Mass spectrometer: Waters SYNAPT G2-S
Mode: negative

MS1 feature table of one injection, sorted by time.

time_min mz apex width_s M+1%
6.87 291.082 2.2e3 5 -
6.87 764.518 1.5e3 15 -
6.87 628.248 1.4e3 5 -
6.87 838.224 1.2e3 4 -
6.87 359.070 1.0e3 3 -
6.87 139.113 1.0e3 4 -
6.87 557.249 7.3e2 3 -
6.87 582.238 5.6e2 6 -
6.87 499.326 4.7e2 5 -
6.89 359.186 2.9e3 4 -
6.89 1103.547 1.5e3 3 53
6.89 610.303 9.6e2 3 -
6.91 553.334 1.3e3 4 -
6.91 776.200 7.4e2 6 -
6.91 559.293 7.3e2 4 48
6.91 273.134 6.5e2 4 -
6.91 916.188 4.6e2 7 -
6.91 353.232 4.1e2 4 -
6.91 672.241 3.9e2 4 -
6.92 644.240 2.9e3 6 35
6.92 514.894 2.5e3 8 -
6.92 666.223 1.7e3 7 35
6.92 626.296 1.6e3 6 -
6.92 640.227 1.4e3 6 -
6.92 487.237 1.2e3 3 -
6.92 614.207 1.0e3 4 -
6.92 1068.527 9.0e2 4 37
6.92 1033.541 4.1e2 4 -
6.94 536.265 2.1e3 6 -
6.94 712.227 1.7e3 6 -
6.94 568.202 1.5e3 6 -
6.94 734.211 1.0e3 6 -
6.94 848.199 8.5e2 8 -
6.94 708.216 8.5e2 6 -
6.94 599.258 7.9e2 8 -
6.94 642.226 6.1e2 4 -
6.94 682.193 5.6e2 4 -
6.94 419.209 4.3e2 6 -
6.94 434.174 3.8e2 9 -
6.96 854.217 2.8e3 7 40
6.96 780.213 1.7e3 8 27
6.96 922.201 1.4e3 7 -
6.99 663.335 8.5e2 5 -
6.99 338.161 8.0e2 6 -
6.99 738.505 7.9e2 22 -
6.99 162.056 7.1e2 7 -
7.00 544.257 2.7e3 5 47
7.00 180.973 2.1e3 43 -
7.00 271.626 2.0e3 5 32
7.00 185.119 1.5e3 3 -
7.00 363.217 9.7e2 4 -
7.00 255.115 5.7e2 9 -
7.00 858.525 3.7e2 7 -
7.00 330.881 3.4e2 18 -
7.02 369.228 1.9e3 4 -
7.02 388.269 1.8e3 6 -
7.02 433.219 1.7e3 3 -
7.02 549.305 1.5e3 4 41
7.02 578.238 1.1e3 4 -
7.02 503.299 5.7e2 15 -
7.02 283.108 5.6e2 4 -
7.02 469.056 5.2e2 4 -
7.02 832.503 4.9e2 9 -
7.02 302.960 4.5e2 4 -
7.02 300.964 3.7e2 4 -
7.02 768.533 3.6e2 16 -
7.04 316.947 2.7e3 54 -
7.04 647.340 2.2e3 4 -
7.04 329.114 2.1e3 6 24
7.04 632.246 1.6e3 3 -
7.04 437.213 8.2e2 4 -
7.04 252.073 7.8e2 5 -
7.04 480.177 6.7e2 9 -
7.04 325.127 6.4e2 9 -
7.04 347.184 6.3e2 10 -
7.04 600.222 4.9e2 6 -
7.04 360.149 4.7e2 11 -
7.04 535.326 3.7e2 5 -
7.06 423.274 1.7e3 4 -
7.06 301.119 1.6e3 5 -
7.06 290.143 1.3e3 6 -
7.06 768.223 8.1e2 6 -
7.06 239.089 7.0e2 5 -
7.06 491.258 6.8e2 4 -
7.06 358.223 3.4e2 10 -
7.07 267.114 2.7e3 4 15
7.07 393.228 2.1e3 3 -
7.07 253.099 1.7e3 4 -
7.07 271.109 1.3e3 6 -
7.07 359.185 1.2e3 6 -
7.07 171.102 6.9e2 6 -
7.07 238.931 3.9e2 25 -
7.07 556.246 3.8e2 7 -
7.09 410.214 1.3e3 6 -
7.09 279.123 1.1e3 5 -
7.09 209.081 4.0e2 21 -
7.09 281.140 3.9e2 34 -
7.11 344.243 2.3e3 4 -
7.12 554.315 1.0e3 7 40
7.12 415.197 6.4e2 11 -
7.12 296.618 5.7e2 8 -
7.12 271.154 4.3e2 9 -
7.14 647.342 1.5e3 4 -
7.14 332.135 1.1e3 14 -
7.14 181.974 6.1e2 10 -
7.14 330.914 3.6e2 24 -
7.17 487.304 3.5e3 5 -
7.17 329.113 1.6e3 8 -
7.17 413.217 7.5e2 7 -
7.17 577.205 5.9e2 6 -
7.17 304.914 5.2e2 27 -
7.17 211.097 5.1e2 13 -
7.17 306.918 5.0e2 20 -
7.17 207.106 4.7e2 8 -
7.17 363.218 3.6e2 6 -
7.17 382.895 3.5e2 39 -
7.17 150.001 3.5e2 10 -
7.19 388.270 3.0e3 5 -
7.19 561.309 2.5e3 10 33
7.19 509.217 2.4e3 6 -
7.19 361.140 1.7e3 6 -
7.19 528.298 1.5e3 3 -
7.19 677.350 1.1e3 6 -
7.19 501.321 7.3e2 10 -
7.19 345.170 6.6e2 7 -
7.19 265.875 6.1e2 15 -
7.19 500.274 4.5e2 8 -
7.20 464.300 1.9e3 4 38
7.20 359.186 1.7e3 6 -
7.20 378.917 1.1e3 42 -
7.20 480.176 7.1e2 5 -
7.20 469.224 6.4e2 8 -
7.20 556.329 6.0e2 6 -
7.20 333.134 3.9e2 17 -
7.22 497.175 3.2e3 4 -
7.22 342.228 2.7e3 4 -
7.22 478.262 2.4e3 5 33
7.22 834.522 7.6e2 13 -
7.22 633.148 7.3e2 3 -
7.22 569.311 7.0e2 5 -
7.22 332.635 5.2e2 12 -
7.22 661.319 4.9e2 5 -
7.22 199.134 4.5e2 7 -
7.24 452.181 1.7e3 6 -
7.24 309.100 6.3e2 5 -
7.24 151.026 3.9e2 4 -
7.26 267.113 2.9e3 6 -
7.26 242.943 2.1e3 42 -
7.26 384.934 1.6e3 42 -
7.26 520.909 8.6e2 34 -
7.26 446.904 7.3e2 21 -
7.26 232.924 6.0e2 10 -
7.26 450.880 6.0e2 33 -
7.26 629.294 5.6e2 4 -
7.26 398.866 4.1e2 23 -
7.27 521.310 2.0e3 4 -
7.27 227.129 1.6e3 4 -
7.27 349.201 1.5e3 3 -
7.27 300.127 7.4e2 6 29
7.27 295.115 6.9e2 7 -
7.27 417.188 6.1e2 8 -
7.27 533.295 4.9e2 6 -
7.27 297.130 3.7e2 9 -
7.27 271.155 3.7e2 4 -
7.27 225.113 3.5e2 25 -
7.27 418.189 3.4e2 8 -
7.27 473.254 3.4e2 10 -
7.29 531.297 3.1e3 5 -
7.29 545.277 1.4e3 4 32
7.29 310.930 1.1e3 43 -
7.29 599.286 7.4e2 7 -
7.29 663.336 5.1e2 8 42
7.31 549.303 2.3e3 7 28
7.31 569.330 1.5e3 3 -
7.31 369.228 6.3e2 11 -
7.31 586.855 5.2e2 13 -
7.31 637.320 4.2e2 8 -
7.31 389.254 4.2e2 6 -
7.32 529.281 1.7e3 6 43
7.32 197.119 1.5e3 4 -
7.32 305.098 1.1e3 4 -
7.32 330.137 1.1e3 4 -
7.32 338.124 7.2e2 5 -
7.32 764.523 6.5e2 7 -
7.32 588.896 6.1e2 30 -
7.32 474.229 5.3e2 7 -
7.32 183.139 3.9e2 11 -
7.32 175.959 3.4e2 27 -
7.35 268.116 2.4e3 7 -
7.35 461.250 2.0e3 4 -
7.35 335.101 1.6e3 4 -
7.35 481.207 9.7e2 5 -
7.35 347.186 7.2e2 32 -
7.35 585.270 6.6e2 6 -
7.35 351.217 6.6e2 7 -
7.35 231.105 4.6e2 7 -
7.35 346.168 4.0e2 6 -
7.35 329.159 3.7e2 11 -
7.37 1019.562 2.7e3 3 -
7.37 717.343 1.2e3 6 40
7.37 480.277 1.2e3 6 -
7.37 520.270 7.0e2 7 -
7.37 388.268 6.4e2 6 -
7.37 367.209 5.1e2 8 -
7.37 102.957 5.0e2 47 -
7.37 610.295 4.9e2 7 -
7.37 487.237 4.3e2 7 -
7.37 583.266 4.0e2 12 -
7.39 556.245 1.9e3 5 -
7.39 838.222 1.4e3 4 -
7.39 582.242 1.1e3 6 46
7.39 696.230 1.0e3 4 -
7.39 628.246 1.0e3 8 -
7.39 535.324 9.6e2 10 30
7.39 764.218 7.6e2 4 -
7.39 171.102 6.4e2 6 -
7.39 692.221 5.4e2 6 -
7.39 314.096 5.0e2 6 -
7.39 650.228 4.8e2 5 -
7.39 832.206 3.8e2 5 -
7.40 389.196 9.7e2 8 -
7.40 429.210 7.1e2 3 -
7.40 451.193 4.1e2 10 -
7.40 185.118 3.9e2 9 -
7.40 223.134 3.8e2 23 -
7.42 379.173 3.1e3 4 16
7.42 510.286 2.5e3 4 28
7.42 375.184 1.0e3 5 -
7.42 509.274 9.4e2 4 -
7.42 420.191 5.2e2 5 -
7.42 397.168 4.8e2 4 -
7.44 533.309 2.4e3 4 31
7.44 486.163 1.4e3 4 -
7.44 543.297 1.1e3 6 -
7.46 423.273 1.7e3 5 -
7.46 491.262 8.8e2 6 -
7.46 401.170 3.9e2 10 -
7.47 365.232 3.2e3 5 30
7.47 476.245 1.6e3 4 37
7.47 675.336 1.5e3 6 -
7.47 310.164 1.5e3 4 -
7.47 549.304 1.3e3 4 -
7.47 466.226 7.4e2 9 -
7.49 501.321 1.7e3 3 42
7.49 403.087 1.6e3 5 35
7.49 635.266 1.5e3 5 -
7.49 372.184 1.1e3 6 -
7.49 394.169 1.1e3 5 -
7.49 568.262 9.0e2 8 -
7.49 663.371 6.2e2 6 -
7.49 425.070 5.1e2 7 -
7.51 269.130 2.1e3 5 -
7.51 554.313 1.8e3 5 -
7.51 661.357 1.6e3 5 -
7.51 599.286 1.1e3 9 52
7.51 399.219 1.0e3 5 -
7.51 293.137 1.0e3 5 -
7.51 271.154 9.4e2 5 -
7.51 371.243 8.2e2 5 -
7.51 346.194 7.6e2 6 -
7.51 768.543 7.2e2 5 -
7.51 667.270 4.7e2 7 -
7.51 292.925 3.9e2 37 -
7.51 832.500 3.7e2 27 -
7.51 329.149 3.6e2 10 -
7.54 344.152 3.0e3 5 12
7.54 375.274 2.8e3 6 19
7.54 553.336 2.1e3 5 -
7.54 485.287 8.5e2 4 -
7.54 249.110 8.4e2 7 -
7.54 443.261 7.2e2 12 -
7.54 621.326 6.2e2 12 -
7.54 405.264 4.5e2 7 -
7.54 473.245 4.1e2 12 -
7.54 663.329 3.7e2 10 -
7.54 209.118 3.4e2 41 -
7.55 342.228 2.9e3 5 -
7.55 547.289 2.0e3 5 -
7.55 199.133 1.7e3 7 -
7.55 443.081 1.4e3 4 -
7.55 486.163 1.3e3 5 -
7.55 78.959 1.2e3 5 -
7.55 517.315 1.1e3 6 -
7.55 267.117 9.4e2 5 -
7.55 459.163 8.3e2 8 -
7.55 508.145 8.0e2 11 -
7.55 375.095 4.3e2 4 -
7.55 535.284 4.0e2 14 -
7.57 353.113 2.9e3 5 -
7.57 482.292 1.5e3 4 -
7.57 511.068 5.4e2 5 -
7.57 299.140 3.5e2 9 -
7.57 230.090 3.4e2 8 -
7.59 431.203 1.8e3 4 27
7.59 279.018 1.6e3 3 -
7.59 489.321 1.5e3 3 44
7.59 557.306 1.0e3 3 27
7.59 534.294 4.4e2 8 -
7.59 515.289 4.4e2 4 -
7.59 247.133 3.4e2 14 -
7.60 556.329 1.5e3 7 40
7.60 269.138 9.9e2 5 -
7.60 252.089 9.0e2 6 -
7.60 765.516 4.7e2 7 -
7.60 588.889 4.2e2 14 -
7.60 499.190 3.9e2 5 -
7.60 466.196 3.8e2 6 -
7.62 487.305 2.2e3 9 35
7.62 586.298 1.1e3 5 -
7.62 397.220 8.5e2 4 -
7.62 221.119 6.1e2 14 -
7.62 239.089 6.1e2 5 -
7.62 499.268 4.6e2 12 -
7.64 421.221 8.0e2 4 -
7.64 195.100 6.0e2 5 -
7.64 325.125 4.9e2 24 -
7.64 477.165 4.1e2 4 -
7.64 588.329 4.1e2 9 -
7.64 556.293 4.0e2 4 -
7.66 317.130 1.0e3 14 55
7.66 154.947 9.3e2 40 -
7.66 281.137 4.6e2 16 -
7.66 748.565 4.1e2 10 -
7.66 516.304 3.4e2 5 -
7.67 443.169 3.4e3 5 -
7.67 345.011 2.9e3 6 -
7.67 705.293 1.8e3 3 -
7.67 679.227 1.6e3 9 -
7.67 837.544 1.2e3 7 -
7.67 465.238 1.2e3 8 -
7.67 537.237 1.1e3 6 -
7.67 405.263 1.0e3 9 -
7.67 532.289 9.7e2 6 -
7.67 431.225 9.2e2 5 -
7.67 503.265 7.5e2 9 -
7.67 741.196 4.8e2 9 -
7.67 815.201 4.7e2 8 -
7.67 953.001 4.7e2 5 -
7.67 448.307 3.8e2 6 -
7.67 526.279 3.7e2 10 -
7.69 523.281 2.1e3 4 -
7.69 715.328 1.7e3 5 45
7.69 562.280 1.4e3 6 43
7.69 349.201 1.3e3 8 -
7.69 504.338 1.0e3 6 -
7.69 568.329 9.8e2 5 -
7.69 417.190 5.5e2 4 -
7.69 341.178 5.0e2 6 -
7.72 503.336 1.7e3 5 -
7.72 383.206 1.5e3 5 -
7.72 373.259 1.2e3 4 -
7.72 471.310 8.9e2 7 -
7.72 341.003 6.6e2 7 -
7.72 529.275 5.5e2 7 -
7.72 340.158 4.7e2 6 -
7.74 515.121 2.6e3 5 -
7.74 72.993 1.7e3 3 -
7.74 241.144 1.7e3 3 -
7.74 331.191 9.0e2 7 -
7.74 877.572 6.5e2 6 -
7.74 235.137 5.8e2 11 -
7.74 485.326 5.2e2 4 -
7.74 297.134 4.1e2 7 -
7.74 354.113 3.4e2 11 -
7.75 211.134 1.7e3 4 -
7.75 477.275 1.3e3 4 -
7.75 319.113 1.2e3 3 -
7.75 267.114 1.1e3 7 -
7.75 467.235 8.1e2 7 -
7.75 661.356 7.6e2 8 -
7.75 197.155 4.9e2 4 -
7.75 512.271 4.1e2 7 -
7.75 553.314 4.0e2 9 -
7.75 406.267 3.8e2 7 -
7.75 301.120 3.7e2 6 -
7.75 311.107 3.6e2 4 -
7.75 289.121 3.5e2 11 -
7.75 542.287 3.4e2 9 -
7.77 261.995 3.4e3 4 -
7.77 325.157 2.9e3 8 23
7.77 381.190 9.1e2 5 -
7.77 716.516 4.4e2 20 -
7.77 513.341 3.8e2 5 -
7.79 523.280 2.4e3 4 -
7.79 531.294 1.9e3 5 -
7.79 525.280 1.5e3 6 -
7.79 342.228 1.3e3 4 -
7.79 165.092 1.3e3 4 -
7.79 481.281 9.7e2 4 -
7.79 924.553 9.3e2 14 -
7.79 491.190 7.6e2 3 -
7.79 459.164 5.8e2 5 -
7.79 305.178 5.7e2 23 -
7.79 179.069 4.6e2 12 -
7.79 423.182 4.1e2 21 -
7.79 321.169 3.9e2 4 -
7.79 450.884 3.5e2 16 -
7.80 480.276 1.7e3 6 -
7.80 349.202 1.3e3 4 -
7.80 374.200 1.3e3 4 -
